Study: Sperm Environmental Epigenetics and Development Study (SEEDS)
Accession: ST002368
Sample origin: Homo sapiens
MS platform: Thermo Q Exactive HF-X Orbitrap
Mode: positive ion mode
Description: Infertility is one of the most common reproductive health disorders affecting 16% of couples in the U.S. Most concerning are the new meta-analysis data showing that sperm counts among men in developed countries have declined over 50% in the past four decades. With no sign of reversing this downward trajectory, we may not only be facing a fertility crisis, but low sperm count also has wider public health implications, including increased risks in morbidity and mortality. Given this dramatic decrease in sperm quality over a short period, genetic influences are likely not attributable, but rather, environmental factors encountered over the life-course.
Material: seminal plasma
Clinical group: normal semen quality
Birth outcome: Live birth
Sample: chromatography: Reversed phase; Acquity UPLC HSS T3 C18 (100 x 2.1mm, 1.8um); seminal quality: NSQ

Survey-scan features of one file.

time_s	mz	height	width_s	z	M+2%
649	163.1118	1.7e6	7	-	-
649	189.1274	1.7e6	4	-	-
649	243.1379	1.7e6	8	-	-
649	128.0622	1.7e6	4	-	-
649	159.0805	1.6e6	6	-	-
649	187.1118	1.5e6	4	-	-
649	387.2158	1.5e6	6	-	-
649	157.1013	1.5e6	6	-	-
649	159.1169	1.5e6	6	-	-
649	115.0543	1.4e6	4	-	-
649	183.1169	1.3e6	8	-	-
649	498.2852	1.2e6	10	-	-
649	219.1380	1.1e6	4	-	-
649	177.1275	1.1e6	4	-	-
649	97.1012	8.9e5	43	-	-
649	135.0805	8.8e5	6	-	-
650	221.1148	1.8e6	9	-	-
652	151.0053	1.8e7	9	-	-
652	134.1176	1.5e7	38	-	-
652	134.9965	8.1e6	9	-	-
653	163.9767	2.6e7	25	-	-
653	168.9803	1.3e7	37	-	-
653	163.9876	8.6e6	34	-	-
653	393.2246	2.5e6	6	-	-
653	237.1096	8.9e5	8	-	-
655	241.1410	9.3e6	8	-	-
655	407.2404	2.0e6	5	-	-
655	209.1512	1.4e6	8	-	-
656	419.2404	1.2e7	5	1	-
656	361.2372	5.6e6	5	-	-
656	209.1148	4.8e6	8	-	-
656	343.2267	4.3e6	5	-	-
656	379.2478	3.6e6	5	-	-
656	187.1329	3.0e6	8	-	-
656	109.1013	2.6e6	9	-	-
656	351.2143	2.1e6	5	-	-
656	435.2055	2.1e6	5	-	-
656	325.2161	2.0e6	5	-	-
658	151.0053	1.8e7	14	-	-
658	120.9795	1.5e7	36	-	-
658	349.1986	4.5e6	8	-	-
658	309.2062	1.8e6	6	-	-
659	196.0029	2.4e7	25	1	-
659	375.2141	1.5e7	6	1	-
659	335.2215	8.8e6	6	1	-
659	317.2110	7.5e6	6	1	-
659	299.2004	5.9e6	6	-	-
659	268.1882	2.9e6	5	-	-
659	139.0547	2.3e6	108	-	-
659	163.0754	1.4e6	8	-	-
659	177.0183	9.4e5	267	-	-
661	245.9852	1.5e6	140	-	-
663	134.9965	8.4e6	33	-	-
663	139.1118	2.1e6	159	-	-
663	83.0216	1.5e6	83	-	-
663	194.0076	1.5e6	108	-	-
663	131.1180	1.2e6	578	-	-
664	118.9791	1.8e7	6	-	-
664	421.2560	4.1e6	5	-	-
664	179.1044	2.6e6	6	-	-
664	157.1224	1.3e6	8	-	-
666	163.1119	2.3e6	5	-	-
667	261.1097	1.1e7	6	1	-
669	273.1849	2.4e6	5	-	-
669	397.1985	1.1e6	8	-	-
670	347.1828	2.5e7	6	-	-
670	307.1903	9.9e6	5	-	-
670	237.1461	5.2e6	6	-	-
670	245.0784	3.8e6	5	-	-
670	261.1849	1.3e6	6	-	-
670	223.0954	9.2e5	6	-	-
672	163.9767	2.6e7	44	1	-
672	118.9791	1.9e7	5	-	-
672	182.0236	1.2e7	62	-	-
672	132.9584	1.1e7	17	1	-
672	161.9814	1.8e6	93	-	-
675	309.2059	1.9e7	5	1	-
675	399.2141	1.2e7	6	1	-
675	291.1953	1.1e7	5	-	-
675	273.1848	9.3e6	5	-	-
675	359.2215	5.0e6	6	1	-
675	377.2297	3.6e6	8	-	-
675	438.2310	3.6e6	8	-	-
675	301.2161	3.4e6	6	1	-
675	341.2110	1.9e6	6	-	-
675	319.2267	1.8e6	8	-	-
675	209.1537	1.7e6	5	-	-
677	303.1565	1.1e6	5	-	-
678	249.1849	1.3e7	6	-	-
678	231.1744	1.0e7	6	-	-
678	213.1461	6.4e6	6	-	-
678	159.1169	3.8e6	6	-	-
678	177.1275	3.7e6	8	-	-
678	91.0543	3.1e6	11	-	-
678	203.1795	1.6e6	8	-	-
678	133.1013	1.4e6	9	-	-
678	117.0700	1.4e6	9	-	-
678	145.0496	1.4e6	22	-	-
678	119.0857	1.2e6	14	-	-
678	93.0700	9.7e5	6	-	-
